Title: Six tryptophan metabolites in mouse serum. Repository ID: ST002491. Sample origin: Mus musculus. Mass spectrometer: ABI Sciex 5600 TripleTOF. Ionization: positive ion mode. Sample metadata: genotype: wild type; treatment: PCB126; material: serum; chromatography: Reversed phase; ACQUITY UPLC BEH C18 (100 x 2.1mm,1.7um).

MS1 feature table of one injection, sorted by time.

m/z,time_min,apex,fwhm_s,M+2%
524.3694,13.66,1.9e3,29,-
479.2969,13.66,1.8e3,19,-
122.0959,13.66,1.7e3,93,-
297.2430,13.66,1.5e3,38,-
507.3353,13.66,1.5e3,14,-
525.3643,13.66,1.5e3,43,-
321.2412,13.66,1.4e3,33,-
319.1613,13.66,9.2e2,81,-
621.4229,13.66,9.0e2,17,-
386.3528,13.66,6.2e2,21,-
500.3618,13.70,1.8e3,10,-
454.2951,13.70,1.5e3,29,-
780.5403,13.70,1.0e3,21,-
480.8246,13.70,1.0e3,14,-
339.2521,13.70,1.0e3,26,-
794.4452,13.74,1.1e3,29,-
367.2711,13.78,2.0e3,24,-
83.9964,13.78,1.3e3,93,-
741.4430,13.78,1.2e3,19,-
583.2229,13.86,7.0e2,14,-
301.6328,13.94,2.0e3,14,-
806.4716,13.98,2.1e3,19,-
810.4697,14.06,2.0e3,19,-
604.4319,14.06,1.7e3,12,-
627.4238,14.10,1.4e3,14,-
583.3995,14.14,2.1e3,19,-
705.4198,14.14,1.5e3,21,-
387.2812,14.14,1.4e3,21,-
391.2826,14.14,1.3e3,43,-
285.1302,14.14,1.1e3,19,-
368.3885,14.14,8.4e2,26,-
309.2294,14.18,1.8e3,21,-
566.4582,14.18,1.4e3,12,-
720.0048,14.18,1.3e3,14,-
275.6350,14.22,1.7e3,26,-
675.9788,14.22,1.6e3,12,-
397.1818,14.22,1.2e3,19,-
561.3106,14.22,1.0e3,14,-
395.2222,14.22,9.4e2,17,-
598.3713,14.26,1.5e3,24,-
367.2685,14.26,1.3e3,57,-
825.5610,14.26,1.1e3,10,-
126.9600,14.30,1.1e3,14,-
771.0339,14.30,1.1e3,10,-
631.4483,14.38,2.0e3,10,-
792.5637,14.38,1.8e3,26,-
718.4317,14.49,1.5e3,36,-
591.2572,14.53,1.9e3,10,-
564.3184,14.53,1.4e3,31,-
385.3464,14.57,1.8e3,29,-
355.1979,14.57,1.5e3,12,-
567.8890,14.57,1.3e3,17,-
331.2070,14.61,1.6e3,38,-
271.2623,14.61,1.3e3,10,-
503.2937,14.69,1.5e3,14,-
626.2799,14.69,1.2e3,17,-
543.3261,14.77,2.1e3,17,-
317.3052,14.77,6.5e2,17,-
640.9409,14.81,1.5e3,10,-
607.3788,14.81,1.4e3,29,-
569.3868,14.81,1.4e3,17,-
660.4709,14.81,1.2e3,17,-
566.4195,14.85,2.0e3,14,-
309.1320,14.85,1.6e3,45,-
543.8996,14.85,1.2e3,17,-
441.2099,14.85,9.1e2,40,-
636.3857,14.85,8.5e2,12,-
798.5597,14.85,8.2e2,17,-
381.3513,14.85,6.9e2,33,-
620.3935,14.89,1.8e3,19,-
465.2817,14.89,1.6e3,7,-
616.4453,14.89,1.4e3,14,-
924.5250,14.89,1.2e3,12,-
916.5209,14.89,9.8e2,40,-
407.2808,14.89,9.3e2,14,-
542.3248,14.89,8.6e2,24,-
696.4132,14.89,6.2e2,29,-
338.3420,14.89,4.8e2,36,-
738.4324,14.93,1.6e3,17,-
730.4300,14.93,8.4e2,17,-
335.1263,14.93,7.8e2,12,-
724.4154,14.93,7.1e2,24,-
583.4042,14.93,6.0e2,40,-
594.4291,14.97,1.1e3,21,-
623.4145,14.97,7.9e2,26,-
413.2655,14.97,6.1e2,12,-
610.3461,15.01,1.2e3,7,-
312.3266,15.01,9.5e2,19,-
126.9621,15.01,9.0e2,69,-
632.3978,15.01,5.3e2,31,-
594.4348,15.05,1.0e3,21,-
60.0443,15.05,5.4e2,40,-
556.3378,15.09,2.1e3,12,-
600.3238,15.09,1.8e3,14,-
636.4248,15.09,1.7e3,48,-
331.2123,15.09,1.3e3,29,-
467.3239,15.09,1.3e3,33,-
878.5764,15.09,1.2e3,19,-
502.3489,15.09,1.1e3,17,-
443.3392,15.09,1.0e3,14,-
813.5342,15.09,1.0e3,19,-
854.5413,15.09,1.0e3,24,-
702.4333,15.09,8.8e2,14,-
596.9095,15.09,8.2e2,21,-
528.3775,15.09,7.4e2,14,-
441.2998,15.09,5.4e2,19,-
348.2011,15.09,5.2e2,26,-
304.1552,15.13,1.9e3,10,-
594.3770,15.13,1.8e3,10,-
521.3414,15.13,1.8e3,12,-
612.2846,15.13,1.7e3,21,-
143.9587,15.13,1.1e3,36,-
597.4101,15.13,1.1e3,24,-
792.5673,15.13,1.1e3,12,-
305.1566,15.13,1.1e3,17,-
691.9696,15.13,1.1e3,14,-
397.1842,15.13,1.0e3,62,-
396.2619,15.13,1.0e3,12,-
600.4282,15.13,9.9e2,21,-
773.5535,15.13,9.6e2,10,-
350.2759,15.13,8.7e2,29,-
489.3073,15.13,8.4e2,24,-
574.8952,15.13,8.3e2,19,-
353.1584,15.13,7.8e2,33,-
108.0806,15.13,7.2e2,36,-
956.5111,15.13,7.0e2,21,-
85.9407,15.13,6.4e2,33,-
874.5757,15.13,6.3e2,17,-
184.9850,15.13,5.7e2,33,-
217.1058,15.13,5.4e2,24,-
470.3297,15.13,5.4e2,33,-
669.9565,15.13,4.3e2,19,-
739.5360,15.17,1.8e3,17,-
271.2635,15.17,1.5e3,33,-
966.5180,15.17,1.4e3,21,-
689.4937,15.17,1.4e3,14,-
862.5087,15.17,1.4e3,26,-
926.5306,15.17,1.4e3,17,-
182.9616,15.17,1.1e3,38,-
480.3364,15.17,1.1e3,14,-
667.4795,15.17,1.1e3,17,-
766.4283,15.17,9.8e2,36,-
881.5584,15.17,8.8e2,19,-
938.5061,15.17,8.5e2,29,-
823.5624,15.17,8.5e2,17,-
550.3417,15.17,8.3e2,19,-
860.5252,15.17,8.0e2,29,-
690.4370,15.17,7.8e2,36,-
526.2943,15.17,7.7e2,29,-
847.5539,15.17,7.6e2,31,-
267.1607,15.17,6.7e2,38,-
480.2837,15.17,6.5e2,14,-
299.1463,15.17,3.9e2,24,-
327.2504,15.21,1.5e3,7,-
784.4782,15.21,1.4e3,19,-
572.4200,15.21,9.4e2,19,-
663.4436,15.21,7.6e2,14,-
431.2614,15.21,7.6e2,31,-
285.1319,15.21,7.3e2,31,-
301.1628,15.21,6.2e2,19,-
368.3900,15.21,5.4e2,38,-
744.4446,15.25,9.1e2,10,-
215.1255,15.25,8.4e2,62,-
401.2171,15.25,5.4e2,26,-
255.1211,15.25,3.6e2,14,-
390.2983,15.29,1.2e3,10,-
722.5029,15.29,9.2e2,10,-
645.4635,15.29,5.9e2,14,-
562.8661,15.29,5.0e2,10,-
399.2534,15.33,1.2e3,17,-
250.1784,15.33,1.2e3,40,-
634.4532,15.33,1.1e3,21,-
880.5603,15.33,9.6e2,12,-
427.3254,15.33,8.5e2,19,-
400.2567,15.33,7.3e2,14,-
476.3062,15.33,6.1e2,12,-
251.1836,15.33,5.1e2,17,-
484.3475,15.33,4.8e2,14,-
162.0763,15.33,3.7e2,12,-
546.3997,15.37,1.5e3,12,-
590.4270,15.37,1.3e3,12,-
494.3242,15.37,8.7e2,12,-
458.3467,15.40,1.9e3,17,-
888.5619,15.40,1.2e3,31,-
370.2956,15.40,1.2e3,12,-
414.3221,15.40,1.2e3,10,-
620.3931,15.40,1.1e3,14,-
507.3318,15.40,1.1e3,10,-
767.5426,15.44,1.1e3,26,-
667.4394,15.44,1.0e3,10,-
354.1856,15.44,9.5e2,14,-
293.2005,15.44,8.9e2,12,-
838.5522,15.44,6.7e2,10,-
906.5070,15.44,5.7e2,19,-
324.2906,15.48,2.1e3,19,-
378.2100,15.48,1.9e3,14,-
618.4312,15.48,1.9e3,14,-
321.2103,15.48,1.8e3,17,-
347.2586,15.48,1.6e3,17,-
460.2398,15.48,1.5e3,21,-
227.2011,15.48,1.4e3,14,-
674.4347,15.48,1.4e3,19,-
185.1537,15.48,1.1e3,14,-
273.1675,15.48,1.0e3,48,-
810.5321,15.48,9.3e2,12,-
461.2435,15.48,9.0e2,12,-
718.5151,15.48,5.5e2,19,-
904.5576,15.52,2.1e3,17,-
776.5212,15.52,2.0e3,31,-
784.4765,15.52,1.9e3,14,-
903.5355,15.52,1.9e3,17,-
327.2281,15.52,1.7e3,19,-
337.1834,15.52,1.7e3,17,-
651.4430,15.52,1.7e3,21,-
806.4585,15.52,1.6e3,12,-
889.5595,15.52,1.3e3,48,-
644.3804,15.52,1.3e3,12,-
281.2477,15.52,1.3e3,19,-
213.1851,15.52,1.2e3,12,-
805.5514,15.52,1.2e3,19,-
209.1904,15.52,1.2e3,17,-
297.2424,15.52,1.2e3,24,-
686.4035,15.52,1.0e3,24,-
399.2180,15.52,1.0e3,14,-
351.2403,15.52,1.0e3,33,-
910.5371,15.52,9.5e2,40,-
305.2450,15.52,9.4e2,26,-
362.2362,15.52,9.3e2,21,-
648.4259,15.52,8.5e2,31,-
760.5281,15.52,7.8e2,29,-
171.1375,15.52,7.4e2,12,-
774.5621,15.56,1.9e3,21,-
704.4476,15.56,1.8e3,12,-
890.5163,15.56,1.6e3,38,-
389.2539,15.56,1.5e3,62,-
442.3385,15.56,1.4e3,21,-
341.3062,15.56,1.4e3,12,-
829.5428,15.56,1.2e3,17,-
700.4149,15.56,9.6e2,29,-
257.1364,15.56,9.4e2,62,-
894.5469,15.56,9.2e2,31,-
886.5495,15.60,1.9e3,14,-
824.5639,15.60,1.8e3,19,-
806.5573,15.60,1.7e3,29,-
718.4677,15.60,1.6e3,26,-
604.3101,15.60,1.5e3,14,-
199.1701,15.60,1.2e3,14,-
387.2411,15.60,1.1e3,36,-
542.3933,15.60,7.8e2,24,-
912.5434,15.60,6.7e2,19,-
84.9945,15.60,6.2e2,74,-
299.2946,15.64,2.1e3,17,-
381.2510,15.64,2.1e3,59,-
331.2122,15.64,2.0e3,17,-
876.5270,15.64,1.7e3,29,-
329.1976,15.64,1.7e3,17,-
343.1942,15.64,1.7e3,12,-
384.2924,15.64,1.6e3,57,-
373.2212,15.64,1.5e3,57,-
756.5486,15.64,1.3e3,31,-
266.1734,15.64,1.1e3,26,-
740.5239,15.64,8.9e2,26,-
741.5386,15.68,2.0e3,14,-
755.5421,15.68,1.4e3,26,-
83.9966,15.68,1.4e3,83,-
392.2271,15.68,1.2e3,55,-
398.3878,15.68,1.2e3,17,-
884.5290,15.68,1.2e3,31,-
871.5535,15.68,1.0e3,31,-
803.5464,15.68,9.0e2,17,-
620.4384,15.68,7.9e2,21,-
898.5107,15.68,6.1e2,19,-
650.4411,15.72,1.6e3,10,-
392.3143,15.72,1.5e3,12,-
391.2858,15.72,1.3e3,59,-
872.5583,15.72,9.7e2,33,-
426.2492,15.72,9.5e2,10,-
309.2266,15.72,6.7e2,14,-
319.1592,15.72,6.3e2,17,-
868.5349,15.76,2.1e3,33,-
285.2795,15.76,1.7e3,14,-
924.5208,15.76,1.6e3,12,-
848.5669,15.76,1.2e3,48,-
786.4955,15.76,1.1e3,21,-
717.4569,15.76,8.9e2,12,-
676.4118,15.76,8.5e2,17,-
382.2266,15.76,7.5e2,12,-
353.1582,15.76,6.6e2,14,-
886.5420,15.80,1.1e3,43,-
478.3288,15.80,8.8e2,12,-
823.5563,15.80,8.6e2,10,-
850.5456,15.80,8.5e2,17,-
427.3078,15.80,7.6e2,17,-
367.3356,15.80,7.3e2,29,-
383.7896,15.84,2.0e3,45,-
397.3841,15.84,1.9e3,19,-
828.5496,15.84,1.7e3,36,-
380.3379,15.84,1.6e3,10,-
732.0368,15.84,1.6e3,12,-
402.2661,15.84,1.5e3,26,-
380.7548,15.84,1.2e3,17,-
847.5568,15.84,1.1e3,12,-
854.5417,15.84,1.1e3,19,-
575.8375,15.84,1.1e3,14,-
473.3471,15.84,1.0e3,10,-
678.4361,15.84,9.5e2,38,-
597.8492,15.84,9.4e2,10,-
402.7612,15.84,8.9e2,10,-
363.3108,15.84,8.5e2,10,-
630.3787,15.84,8.5e2,12,-
595.3726,15.84,8.0e2,10,-
431.2610,15.84,6.8e2,12,-
315.1778,15.84,6.7e2,14,-
608.3922,15.88,1.7e3,17,-
508.3410,15.88,1.6e3,10,-
310.3107,15.88,1.5e3,21,-
532.3072,15.92,2.0e3,12,-
425.3126,15.92,9.6e2,36,-
464.3132,15.96,1.9e3,10,-
784.6101,15.96,9.4e2,24,-
640.9426,16.00,1.8e3,14,-
620.2959,16.00,1.5e3,12,-
633.4488,16.04,2.0e3,17,-
608.3268,16.04,2.0e3,19,-
904.5565,16.04,2.0e3,12,-
650.4443,16.04,1.2e3,14,-
624.9640,16.04,1.1e3,12,-
299.6560,16.04,9.5e2,10,-
643.9398,16.08,1.1e3,19,-
734.5596,16.08,8.9e2,24,-
879.5436,16.12,2.1e3,10,-
732.4423,16.12,1.8e3,7,-
184.0736,16.12,1.5e3,24,-
399.2594,16.12,1.3e3,31,-
541.3923,16.12,5.6e2,40,-
90.5069,16.12,4.4e2,128,-
741.5494,16.16,2.1e3,26,-
583.2565,16.16,1.7e3,12,-
864.5590,16.16,1.7e3,29,-
887.5497,16.16,1.4e3,10,-
701.3513,16.16,1.4e3,29,-
399.7643,16.16,1.3e3,26,-
341.3529,16.16,1.3e3,12,-
447.3404,16.16,1.1e3,26,-
714.5610,16.16,8.1e2,17,-
453.3065,16.16,7.3e2,143,-
363.2774,16.16,7.2e2,17,-
637.4322,16.16,5.2e2,19,-
585.2713,16.20,1.9e3,12,-
878.5411,16.20,1.8e3,33,-
380.3378,16.20,1.5e3,12,-
522.3564,16.20,1.3e3,55,-
379.2538,16.20,1.2e3,29,-
622.4089,16.20,1.2e3,21,-
299.1445,16.20,7.8e2,19,-
876.5300,16.20,7.2e2,29,-
569.3901,16.20,6.8e2,24,-
384.7905,16.20,5.6e2,17,-
383.3315,16.24,1.6e3,12,-
341.1807,16.24,1.2e3,12,-
560.3701,16.24,1.1e3,12,-
847.5592,16.24,9.5e2,26,-
721.5776,16.24,8.1e2,40,-
351.7879,16.24,7.9e2,19,-
401.3436,16.24,6.6e2,26,-
644.3921,16.24,5.4e2,19,-
702.3281,16.24,4.3e2,14,-
654.9419,16.28,1.4e3,10,-
478.3264,16.28,8.5e2,19,-
893.5379,16.28,7.4e2,24,-
890.5700,16.28,6.5e2,29,-
305.1571,16.28,5.8e2,17,-
432.2772,16.28,4.4e2,17,-
844.5335,16.32,1.7e3,36,-
704.4508,16.32,1.5e3,21,-
823.5541,16.32,1.4e3,17,-
806.5086,16.32,1.3e3,19,-
872.5568,16.32,7.1e2,19,-
511.3487,16.32,6.8e2,19,-
467.3252,16.32,5.8e2,17,-
437.2468,16.32,5.8e2,24,-
368.2661,16.32,4.1e2,31,-
676.4593,16.32,3.8e2,21,-
351.2840,16.36,1.3e3,29,-
273.1686,16.36,1.0e3,62,-
795.4719,16.36,9.0e2,21,-
343.1755,16.36,8.7e2,40,-
483.3531,16.36,5.9e2,50,-
746.4605,16.36,5.7e2,12,-
85.9408,16.36,4.3e2,128,-
440.2854,16.36,4.0e2,31,-
894.5547,16.39,4.7e2,17,-
691.4419,16.39,4.0e2,17,-
634.4124,16.43,7.5e2,12,-
125.9632,16.43,2.5e2,21,-
580.4356,16.47,1.5e3,14,-
828.5533,16.47,1.1e3,21,-
726.4322,16.47,1.0e3,29,-
796.5463,16.47,9.6e2,50,-
825.5730,16.47,6.2e2,21,-
